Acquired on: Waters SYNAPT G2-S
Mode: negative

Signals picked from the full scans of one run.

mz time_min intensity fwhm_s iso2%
430.158 4.70 1.7e3 7 -
464.146 4.70 1.5e3 7 -
423.103 4.70 1.5e3 7 -
401.121 4.70 1.3e3 7 -
491.090 4.70 1.3e3 4 -
349.128 4.70 1.2e3 12 -
254.051 4.70 1.1e3 10 -
307.166 4.70 1.1e3 4 -
315.124 4.70 1.1e3 8 -
275.092 4.70 9.5e2 7 -
343.082 4.71 2.9e3 7 -
255.124 4.71 2.5e3 5 -
433.207 4.71 1.4e3 9 -
381.191 4.73 7.8e3 4 -
259.155 4.73 5.6e3 5 -
327.142 4.73 1.4e3 7 -
297.142 4.73 1.4e3 8 -
477.209 4.73 1.2e3 10 -
409.148 4.73 1.1e3 11 -
229.156 4.75 6.4e3 9 -
349.002 4.75 5.2e3 7 -
375.131 4.75 2.5e3 6 -
255.089 4.75 2.4e3 5 -
557.120 4.75 2.3e3 8 -
437.111 4.75 1.3e3 10 -
370.984 4.75 9.9e2 6 -
449.108 4.76 8.4e3 6 -
479.148 4.76 6.1e3 5 -
537.314 4.76 4.5e3 6 -
489.132 4.76 4.5e3 10 -
353.033 4.76 3.9e3 7 -
641.292 4.76 2.3e3 6 -
317.115 4.76 1.2e3 19 -
521.137 4.76 9.6e2 10 -
500.224 4.76 9.5e2 7 -
625.106 4.76 9.5e2 7 -
421.145 4.79 8.1e3 10 12
415.127 4.79 1.4e3 9 -
253.086 4.79 1.3e3 6 -
223.098 4.79 1.2e3 7 -
283.097 4.79 1.2e3 18 -
315.130 4.79 1.1e3 7 -
391.196 4.79 1.1e3 13 -
291.101 4.79 1.0e3 6 -
433.113 4.81 5.3e3 8 -
369.123 4.81 3.9e3 10 -
254.050 4.81 3.8e3 7 -
241.119 4.81 3.3e3 5 -
397.184 4.81 2.1e3 12 -
797.291 4.81 1.8e3 8 -
366.100 4.81 1.1e3 5 -
589.298 4.81 1.0e3 7 -
295.129 4.81 9.7e2 5 -
969.475 4.83 6.0e3 4 -
704.317 4.83 5.4e3 44 -
729.303 4.83 4.4e3 9 18
343.129 4.83 4.2e3 9 -
625.265 4.83 3.0e3 6 -
571.347 4.83 2.4e3 4 -
312.088 4.83 1.8e3 8 -
671.363 4.83 1.7e3 7 -
607.309 4.83 1.6e3 5 -
651.288 4.83 1.5e3 7 -
655.299 4.83 1.5e3 7 -
1037.463 4.83 1.3e3 7 -
345.126 4.83 1.3e3 8 -
197.119 4.83 1.2e3 8 -
615.310 4.83 1.1e3 4 -
723.286 4.83 1.0e3 7 -
549.277 4.83 9.8e2 6 -
439.231 4.84 8.3e3 5 -
806.367 4.84 5.2e3 3 -
337.039 4.84 4.2e3 7 -
624.259 4.84 2.8e3 4 -
307.153 4.84 2.6e3 9 -
701.280 4.84 2.3e3 5 -
423.158 4.84 2.1e3 4 -
609.297 4.84 2.0e3 7 -
267.160 4.84 2.0e3 5 -
747.389 4.84 1.9e3 4 -
535.288 4.84 1.8e3 7 -
372.148 4.84 1.4e3 13 -
655.272 4.84 1.3e3 9 -
480.257 4.84 1.2e3 4 -
405.120 4.84 1.1e3 11 -
647.249 4.84 1.1e3 7 -
468.200 4.84 1.1e3 5 -
283.129 4.84 9.4e2 10 -
376.179 4.86 4.8e3 5 -
558.188 4.86 2.8e3 5 -
519.244 4.86 2.4e3 15 -
385.094 4.86 1.6e3 12 -
131.071 4.86 1.5e3 15 -
565.250 4.86 1.0e3 5 -
279.090 4.86 1.0e3 5 -
668.247 4.86 9.6e2 4 -
431.192 4.88 5.3e3 4 -
281.139 4.88 3.7e3 9 -
636.267 4.88 1.3e3 45 -
319.119 4.88 9.6e2 13 -
369.095 4.90 6.2e3 4 -
269.045 4.90 4.5e3 4 -
431.097 4.90 2.8e3 5 -
391.077 4.90 2.6e3 4 -
457.151 4.91 2.9e3 9 -
172.098 4.91 1.8e3 5 -
257.139 4.91 1.4e3 10 -
259.064 4.91 1.3e3 7 -
435.129 4.91 1.3e3 10 -
227.129 4.93 8.0e3 13 -
278.104 4.93 3.3e3 7 -
360.148 4.93 2.1e3 6 -
229.099 4.93 1.8e3 6 -
225.113 4.93 1.6e3 8 -
389.180 4.93 1.4e3 9 -
297.086 4.93 1.2e3 6 -
509.161 4.93 1.2e3 7 -
415.995 4.93 1.0e3 10 -
321.101 4.95 2.8e3 7 -
343.083 4.95 2.7e3 10 -
263.140 4.95 1.9e3 7 -
313.108 4.95 9.7e2 22 -
706.315 4.95 9.3e2 8 -
331.119 4.98 9.4e3 6 -
301.108 4.98 6.4e3 15 -
353.100 4.98 2.2e3 7 -
593.150 4.98 1.3e3 10 -
344.083 4.98 1.1e3 9 -
504.190 4.98 1.1e3 13 -
517.228 4.99 3.8e3 5 -
145.066 4.99 2.1e3 5 -
207.012 4.99 2.0e3 8 -
341.991 4.99 1.2e3 10 -
189.055 4.99 1.0e3 5 -
378.160 5.01 2.2e3 12 -
169.014 5.01 1.9e3 4 -
365.160 5.01 1.8e3 11 -
357.060 5.01 1.6e3 4 -
463.121 5.01 1.5e3 7 -
258.039 5.01 1.1e3 7 -
686.306 5.01 9.2e2 24 -
447.054 5.03 8.6e3 4 -
425.073 5.03 8.5e3 4 -
144.046 5.03 6.0e3 7 -
212.033 5.03 5.2e3 10 -
131.038 5.03 3.6e3 5 -
566.216 5.03 3.0e3 4 -
348.007 5.03 3.0e3 10 -
274.003 5.03 2.5e3 8 -
401.055 5.03 2.2e3 11 -
441.038 5.03 1.8e3 4 -
172.040 5.03 1.7e3 3 -
128.051 5.03 1.3e3 5 -
583.030 5.03 1.0e3 6 -
383.043 5.03 9.7e2 11 -
440.168 5.03 9.5e2 13 -
293.064 5.04 5.5e3 5 -
361.095 5.04 5.3e3 4 -
447.093 5.04 2.1e3 6 -
450.217 5.04 1.4e3 25 -
245.046 5.04 1.3e3 6 -
287.056 5.04 1.3e3 11 -
496.196 5.04 1.2e3 5 -
381.227 5.04 9.3e2 10 -
563.140 5.06 7.2e3 7 -
351.142 5.06 4.0e3 5 -
306.138 5.06 2.6e3 7 -
203.129 5.06 1.6e3 6 -
357.099 5.06 1.4e3 7 -
386.140 5.06 9.4e2 6 -
298.039 5.08 4.4e3 8 -
317.103 5.08 3.4e3 16 -
261.124 5.08 3.3e3 9 -
387.165 5.08 2.2e3 5 -
451.079 5.08 2.1e3 5 -
165.056 5.08 1.7e3 16 -
252.043 5.08 1.6e3 4 -
408.152 5.08 1.4e3 8 -
419.133 5.08 1.3e3 11 -
453.077 5.08 1.1e3 4 -
578.218 5.08 1.0e3 6 -
233.044 5.08 1.0e3 7 -
380.175 5.10 7.6e3 12 7
376.143 5.10 4.1e3 7 -
255.124 5.10 1.8e3 5 -
314.208 5.10 1.5e3 9 -
130.966 5.10 9.4e2 19 -
172.098 5.11 2.5e3 7 -
174.956 5.11 2.3e3 21 -
385.090 5.11 1.8e3 7 -
363.180 5.11 1.7e3 5 -
273.125 5.11 1.6e3 7 -
130.087 5.11 1.4e3 7 -
363.108 5.11 1.3e3 30 -
283.108 5.13 9.2e3 6 -
282.044 5.13 4.3e3 6 -
271.109 5.13 2.3e3 11 -
303.088 5.13 1.8e3 19 -
417.153 5.13 1.3e3 10 -
248.960 5.13 1.3e3 20 -
355.140 5.13 1.1e3 19 -
411.132 5.13 1.1e3 7 -
161.048 5.13 1.1e3 6 -
275.103 5.13 1.0e3 8 -
181.051 5.16 6.0e3 5 -
230.140 5.16 3.8e3 7 -
383.207 5.16 2.5e3 10 -
423.103 5.16 2.5e3 5 -
183.066 5.16 1.6e3 6 -
233.139 5.16 1.0e3 6 -
193.086 5.16 1.0e3 7 -
240.132 5.16 9.7e2 9 -
163.040 5.18 6.1e3 7 -
243.171 5.18 5.7e3 7 -
375.108 5.18 5.5e3 5 -
351.085 5.18 2.4e3 6 -
311.158 5.18 1.4e3 7 -
135.045 5.18 1.3e3 9 -
374.164 5.18 1.1e3 18 -
225.113 5.19 7.7e3 8 -
119.050 5.19 5.0e3 6 -
293.101 5.19 3.8e3 9 -
314.106 5.19 2.5e3 6 -
423.168 5.19 2.3e3 14 -
112.986 5.19 2.1e3 20 -
239.093 5.19 1.3e3 10 -
315.132 5.19 1.2e3 8 -
191.035 5.19 1.2e3 10 -
239.129 5.21 6.8e3 8 -
325.126 5.21 6.7e3 8 -
491.118 5.21 5.8e3 4 -
445.113 5.21 4.6e3 4 -
151.113 5.21 4.5e3 8 -
537.267 5.21 4.1e3 7 -
171.103 5.21 3.7e3 4 -
237.077 5.21 3.0e3 4 -
195.139 5.21 2.3e3 8 -
307.085 5.21 2.2e3 5 -
293.150 5.21 1.9e3 8 -
273.077 5.21 1.5e3 11 -
268.037 5.21 1.4e3 6 -
367.212 5.21 1.3e3 19 -
278.106 5.21 1.2e3 12 -
329.067 5.21 1.0e3 24 -
137.024 5.21 1.0e3 7 -
361.223 5.23 1.7e3 7 -
307.140 5.23 1.6e3 6 -
227.129 5.24 9.6e3 7 -
391.077 5.24 7.6e3 4 -
197.045 5.24 3.3e3 4 -
447.164 5.24 3.1e3 7 -
295.117 5.24 3.0e3 7 -
318.138 5.24 1.7e3 5 -
219.027 5.24 1.7e3 4 -
376.180 5.24 1.4e3 4 -
374.162 5.24 1.3e3 11 -
459.064 5.24 1.3e3 5 -
343.198 5.24 1.0e3 11 -
515.151 5.24 9.5e2 6 -
201.113 5.24 9.4e2 14 -
265.106 5.26 8.7e3 6 -
365.196 5.26 5.1e3 5 -
333.094 5.26 2.0e3 7 -
433.111 5.26 1.6e3 3 -
437.082 5.26 1.5e3 5 -
433.184 5.26 1.4e3 10 -
520.211 5.26 1.3e3 6 -
487.187 5.26 1.0e3 5 -
401.083 5.26 1.0e3 14 -
739.200 5.26 9.4e2 4 -
263.140 5.28 2.3e3 8 -
179.035 5.28 1.7e3 11 -
437.171 5.28 1.5e3 7 -
472.244 5.30 3.5e3 8 -
300.192 5.30 1.8e3 6 -
405.223 5.30 1.8e3 9 -
481.278 5.31 7.8e3 5 -
341.064 5.31 7.5e3 6 -
153.019 5.31 7.0e3 5 -
433.108 5.31 3.2e3 6 -
365.120 5.31 2.8e3 7 -
549.265 5.31 2.3e3 6 -
313.097 5.31 2.2e3 5 -
409.051 5.31 2.1e3 5 -
109.030 5.31 1.9e3 6 -
319.083 5.31 1.8e3 7 -
202.108 5.31 1.7e3 11 -
408.151 5.31 1.5e3 5 -
287.103 5.31 1.5e3 7 -
501.093 5.31 1.5e3 7 -
317.196 5.31 1.5e3 12 -
364.179 5.34 7.9e3 8 -
407.171 5.34 4.3e3 7 -
515.222 5.34 2.1e3 4 -
320.117 5.34 1.8e3 8 -
381.112 5.34 1.5e3 15 -
466.230 5.34 1.4e3 9 -
275.107 5.36 4.0e3 6 -
331.078 5.36 3.2e3 9 -
589.213 5.36 2.3e3 6 -
184.098 5.36 1.9e3 7 -
147.045 5.36 1.8e3 7 -
382.190 5.36 1.2e3 10 -
319.129 5.36 1.2e3 6 -
399.068 5.36 1.1e3 15 -
359.115 5.36 9.8e2 7 -
162.056 5.38 5.7e3 4 -
353.158 5.38 3.1e3 8 -
263.054 5.38 1.8e3 11 -
409.279 5.38 1.3e3 8 -
321.144 5.38 1.0e3 6 -
295.097 5.39 4.7e3 5 -
364.997 5.39 4.5e3 7 -
529.171 5.39 3.2e3 10 -
468.209 5.39 1.5e3 7 -
325.088 5.39 1.5e3 7 -
551.151 5.39 1.5e3 6 -
410.222 5.39 1.4e3 10 -
441.118 5.39 1.3e3 11 -
325.108 5.39 1.2e3 11 -
535.287 5.39 1.1e3 6 -
563.146 5.39 9.5e2 5 -
473.214 5.41 4.1e3 5 -
306.138 5.41 3.1e3 5 -
295.014 5.41 1.7e3 14 -
405.119 5.41 1.5e3 6 -
442.189 5.41 1.2e3 8 -
571.250 5.41 1.2e3 9 -
405.172 5.41 1.1e3 7 -
527.186 5.43 8.9e3 4 -
549.168 5.43 7.9e3 4 -
333.134 5.43 7.2e3 5 -
473.116 5.43 4.2e3 5 -
513.207 5.43 3.1e3 5 -
505.204 5.43 2.6e3 4 -
543.151 5.43 2.6e3 5 -
203.069 5.43 2.2e3 6 -
639.178 5.43 2.1e3 7 -
348.146 5.43 1.8e3 5 -
316.187 5.43 1.8e3 19 -
179.108 5.43 1.6e3 5 -
530.278 5.43 1.6e3 5 -
417.117 5.43 1.6e3 5 -
737.211 5.43 1.3e3 4 -
521.169 5.43 1.3e3 3 -
325.061 5.43 1.3e3 8 -
481.143 5.43 1.3e3 4 -
197.118 5.43 1.1e3 9 -
475.125 5.43 9.5e2 13 -
308.153 5.44 4.7e3 5 -
295.116 5.44 4.3e3 9 -
477.245 5.44 3.7e3 4 -
529.201 5.44 2.7e3 4 -
551.184 5.44 2.3e3 4 -
372.148 5.44 1.5e3 15 -
219.101 5.44 1.4e3 7 -
437.154 5.44 1.2e3 8 -
445.116 5.44 1.2e3 6 -
317.067 5.44 1.1e3 17 -
253.108 5.44 1.0e3 5 -
505.241 5.44 9.7e2 8 -
453.150 5.46 5.2e3 4 -
255.124 5.46 3.6e3 7 -
603.217 5.46 2.5e3 7 -
443.169 5.46 1.9e3 6 -
445.182 5.46 1.9e3 5 -
475.131 5.46 1.7e3 4 -
439.103 5.46 1.7e3 10 -
411.132 5.46 1.7e3 5 -
377.124 5.46 1.6e3 12 -
483.161 5.46 1.6e3 11 -
641.192 5.46 1.4e3 5 -
181.123 5.46 1.4e3 4 -
421.091 5.46 1.3e3 8 -
307.122 5.46 1.2e3 11 -
243.171 5.48 6.9e3 7 -
181.051 5.48 6.3e3 5 -
563.128 5.48 5.8e3 10 26
225.113 5.48 5.0e3 6 -
405.091 5.48 3.8e3 6 -
183.067 5.48 3.6e3 3 -
413.157 5.48 3.2e3 5 -
413.171 5.48 3.0e3 7 -
431.216 5.48 2.8e3 6 -
751.169 5.48 2.8e3 6 -
217.108 5.48 2.7e3 5 -
136.053 5.48 2.5e3 4 -
609.142 5.48 2.5e3 8 -
369.066 5.48 2.3e3 7 -
337.071 5.48 2.2e3 8 -
401.217 5.48 2.1e3 25 -
163.040 5.48 2.1e3 8 -
729.190 5.48 1.6e3 5 -
223.014 5.48 1.5e3 11 -
437.052 5.48 1.4e3 10 -
400.208 5.48 1.4e3 8 -
579.091 5.48 1.4e3 9 -
595.065 5.48 1.4e3 7 -
239.090 5.48 1.3e3 6 -
535.156 5.48 1.3e3 7 -
